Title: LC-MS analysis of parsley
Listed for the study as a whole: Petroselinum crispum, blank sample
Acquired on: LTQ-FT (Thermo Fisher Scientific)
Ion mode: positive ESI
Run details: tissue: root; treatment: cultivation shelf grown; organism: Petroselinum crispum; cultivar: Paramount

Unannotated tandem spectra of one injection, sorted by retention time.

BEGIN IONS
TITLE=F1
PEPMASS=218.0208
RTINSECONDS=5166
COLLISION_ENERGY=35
160.951 3
161.990 21
189.970 100
END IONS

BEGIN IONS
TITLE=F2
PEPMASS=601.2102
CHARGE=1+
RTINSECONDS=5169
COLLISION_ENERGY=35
201.010 12
233.076 12
301.178 12
371.259 8
383.061 8
407.114 52
416.997 13
439.162 100
450.553 7
451.158 16
487.210 7
516.372 10
517.247 9
533.210 12
540.902 8
545.416 13
556.050 7
557.336 7
559.905 7
572.667 15
582.572 19
583.528 39
END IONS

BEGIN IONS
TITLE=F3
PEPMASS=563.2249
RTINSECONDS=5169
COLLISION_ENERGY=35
205.130 7
207.091 6
329.246 7
369.184 3
377.293 9
395.369 8
411.449 3
412.424 12
413.076 5
421.393 3
439.177 6
479.359 6
499.359 8
503.316 80
504.259 26
517.340 100
527.386 3
530.335 9
531.327 20
532.250 6
544.832 21
545.462 67
END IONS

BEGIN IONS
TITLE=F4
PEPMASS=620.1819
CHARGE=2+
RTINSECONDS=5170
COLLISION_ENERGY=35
368.194 37
402.141 32
436.186 52
470.221 100
585.376 2
586.027 5
END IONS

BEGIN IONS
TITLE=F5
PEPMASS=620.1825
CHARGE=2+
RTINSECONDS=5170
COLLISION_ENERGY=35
368.129 38
402.066 35
436.078 53
470.111 100
585.832 10
587.421 3
601.327 2
END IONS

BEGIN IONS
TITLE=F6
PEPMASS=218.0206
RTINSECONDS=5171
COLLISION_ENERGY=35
160.983 3
161.988 24
189.986 100
END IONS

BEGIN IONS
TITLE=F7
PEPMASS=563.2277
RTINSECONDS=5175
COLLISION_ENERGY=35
205.009 7
207.192 8
329.202 6
342.720 4
349.287 3
369.315 8
377.267 8
395.178 12
410.353 3
412.097 8
412.825 6
438.266 3
479.412 7
499.239 8
503.288 74
504.423 35
517.368 100
527.395 6
530.372 5
531.351 11
532.174 7
545.231 79
END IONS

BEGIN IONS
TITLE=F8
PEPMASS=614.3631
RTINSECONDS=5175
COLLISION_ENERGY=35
194.908 3
395.924 3
429.860 3
462.862 4
464.048 9
472.233 3
483.141 3
491.434 3
522.950 4
544.524 25
545.486 100
546.375 29
573.190 14
576.629 3
578.876 5
579.823 8
581.411 3
582.455 3
584.714 3
591.447 4
595.414 17
596.299 10
END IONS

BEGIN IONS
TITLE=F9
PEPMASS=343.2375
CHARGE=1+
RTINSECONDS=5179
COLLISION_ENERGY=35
160.120 7
172.046 13
186.010 36
188.068 6
193.151 12
200.179 13
205.054 32
214.187 8
228.188 10
230.210 7
233.122 13
243.125 37
244.112 6
245.134 16
256.151 6
259.176 6
272.142 15
284.191 100
298.326 11
308.254 7
325.301 62
326.345 30
END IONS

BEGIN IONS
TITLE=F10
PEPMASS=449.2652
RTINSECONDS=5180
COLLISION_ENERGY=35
168.967 5
245.093 8
263.260 4
277.137 5
316.293 8
337.307 100
347.316 4
349.183 3
361.176 4
388.746 7
391.358 9
400.072 17
402.322 5
403.210 4
404.382 3
411.981 5
413.141 6
417.314 7
430.432 8
431.223 78
432.393 6
440.656 7
END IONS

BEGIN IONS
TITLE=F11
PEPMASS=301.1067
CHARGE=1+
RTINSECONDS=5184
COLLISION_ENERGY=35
233.020 100
234.081 15
END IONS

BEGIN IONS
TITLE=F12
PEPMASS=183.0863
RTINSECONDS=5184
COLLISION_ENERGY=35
68.953 4
98.950 3
111.047 3
123.060 6
129.016 12
137.115 2
142.020 5
146.957 58
155.077 3
165.024 100
END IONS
